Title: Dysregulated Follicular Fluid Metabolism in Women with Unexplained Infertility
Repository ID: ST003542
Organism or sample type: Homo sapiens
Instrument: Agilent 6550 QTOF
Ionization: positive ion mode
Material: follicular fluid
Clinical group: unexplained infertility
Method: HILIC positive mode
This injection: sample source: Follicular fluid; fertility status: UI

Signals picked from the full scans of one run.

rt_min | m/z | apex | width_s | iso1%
6.61 | 405.212 | 3.7e4 | 22 | 24
6.61 | 319.129 | 3.7e4 | 15 | -
6.61 | 431.189 | 3.6e4 | 18 | -
6.61 | 490.227 | 3.3e4 | 18 | -
6.61 | 360.153 | 3.1e4 | 15 | -
6.61 | 421.208 | 3.0e4 | 22 | 26
6.61 | 350.225 | 2.7e4 | 22 | -
6.61 | 476.249 | 2.6e4 | 18 | 27
6.61 | 160.033 | 2.3e4 | 22 | -
6.61 | 474.231 | 2.3e4 | 15 | -
6.61 | 434.238 | 2.3e4 | 31 | -
6.61 | 288.102 | 2.2e4 | 15 | -
6.61 | 363.201 | 2.1e4 | 41 | -
6.61 | 448.254 | 2.1e4 | 18 | 32
6.61 | 407.192 | 2.0e4 | 22 | -
6.61 | 388.147 | 1.9e4 | 18 | -
6.61 | 390.163 | 1.9e4 | 15 | -
6.61 | 445.204 | 1.9e4 | 19 | -
6.61 | 505.275 | 1.8e4 | 22 | 40
6.61 | 545.268 | 1.8e4 | 13 | -
6.61 | 227.184 | 1.7e4 | 18 | -
6.61 | 433.206 | 1.7e4 | 19 | -
6.61 | 502.226 | 1.7e4 | 13 | -
6.61 | 339.204 | 1.6e4 | 18 | -
6.61 | 519.291 | 1.6e4 | 18 | 37
6.61 | 199.153 | 1.5e4 | 26 | -
6.61 | 459.184 | 1.5e4 | 27 | -
6.61 | 547.285 | 1.5e4 | 18 | -
6.61 | 365.218 | 1.5e4 | 22 | -
6.61 | 185.138 | 1.5e4 | 26 | -
6.61 | 492.244 | 1.4e4 | 18 | -
6.61 | 364.189 | 1.4e4 | 26 | 34
6.61 | 374.168 | 1.4e4 | 19 | -
6.61 | 403.195 | 1.3e4 | 18 | -
6.61 | 407.228 | 1.3e4 | 22 | -
6.61 | 488.247 | 1.2e4 | 15 | -
6.61 | 504.242 | 1.2e4 | 15 | -
6.61 | 340.188 | 1.2e4 | 26 | -
6.61 | 228.181 | 1.2e4 | 22 | -
6.61 | 477.280 | 1.2e4 | 41 | -
6.61 | 377.219 | 1.1e4 | 18 | -
6.61 | 491.296 | 1.1e4 | 26 | -
6.61 | 462.268 | 1.1e4 | 18 | 32
6.61 | 562.332 | 1.0e4 | 22 | 43
6.67 | 203.051 | 2.3e5 | 18 | -
6.67 | 308.161 | 5.6e4 | 22 | 20
6.67 | 447.184 | 3.5e4 | 22 | -
6.67 | 379.197 | 3.5e4 | 22 | 27
6.67 | 393.213 | 3.1e4 | 22 | 25
6.67 | 333.106 | 3.1e4 | 26 | 14
6.67 | 533.269 | 2.7e4 | 18 | -
6.67 | 436.254 | 2.0e4 | 22 | -
6.67 | 464.250 | 1.9e4 | 22 | -
6.67 | 225.130 | 1.9e4 | 18 | -
6.67 | 507.291 | 1.9e4 | 22 | 39
6.67 | 604.307 | 1.5e4 | 24 | -
6.67 | 410.241 | 1.3e4 | 17 | -
6.67 | 576.310 | 1.3e4 | 18 | 39
6.67 | 518.223 | 1.2e4 | 13 | -
6.67 | 404.143 | 1.1e4 | 22 | -
6.67 | 517.272 | 1.1e4 | 19 | -
6.67 | 468.277 | 1.1e4 | 17 | -
6.67 | 590.326 | 1.0e4 | 18 | -
6.67 | 535.286 | 1.0e4 | 22 | -
6.67 | 248.147 | 1.0e4 | 17 | -
6.73 | 235.059 | 5.2e5 | 22 | 10
6.73 | 116.069 | 2.7e5 | 22 | 6
6.73 | 212.093 | 2.1e5 | 17 | 10
6.73 | 369.213 | 1.8e5 | 14 | 19
6.73 | 298.177 | 1.8e5 | 17 | 15
6.73 | 440.250 | 1.4e5 | 14 | 22
6.73 | 283.129 | 1.1e5 | 26 | 15
6.73 | 324.192 | 7.4e4 | 17 | 19
6.73 | 297.145 | 6.8e4 | 26 | 15
6.73 | 511.287 | 6.7e4 | 18 | 27
6.73 | 326.172 | 6.6e4 | 22 | 15
6.73 | 452.250 | 5.9e4 | 17 | 25
6.73 | 354.166 | 5.6e4 | 20 | 19
6.73 | 454.265 | 5.1e4 | 17 | 26
6.73 | 397.208 | 4.9e4 | 22 | 24
6.73 | 249.074 | 4.6e4 | 26 | 12
6.73 | 383.229 | 4.5e4 | 17 | 25
6.73 | 352.187 | 4.3e4 | 26 | 17
6.73 | 395.229 | 3.9e4 | 22 | 23
6.73 | 245.183 | 3.9e4 | 22 | 21
6.73 | 255.135 | 3.6e4 | 22 | -
6.73 | 495.291 | 3.5e4 | 14 | 30
6.73 | 525.302 | 3.5e4 | 18 | 27
6.73 | 281.150 | 3.3e4 | 22 | 15
6.73 | 422.239 | 3.3e4 | 22 | -
6.73 | 483.291 | 3.3e4 | 17 | 28
6.73 | 424.254 | 3.2e4 | 17 | 29
6.73 | 523.287 | 3.2e4 | 17 | -
6.73 | 509.306 | 3.1e4 | 17 | 31
6.73 | 466.266 | 3.0e4 | 22 | -
6.73 | 582.324 | 2.9e4 | 14 | 33
6.73 | 554.328 | 2.9e4 | 14 | 30
6.73 | 338.171 | 2.9e4 | 22 | -
6.73 | 409.207 | 2.7e4 | 22 | 23
6.73 | 468.245 | 2.7e4 | 22 | 24
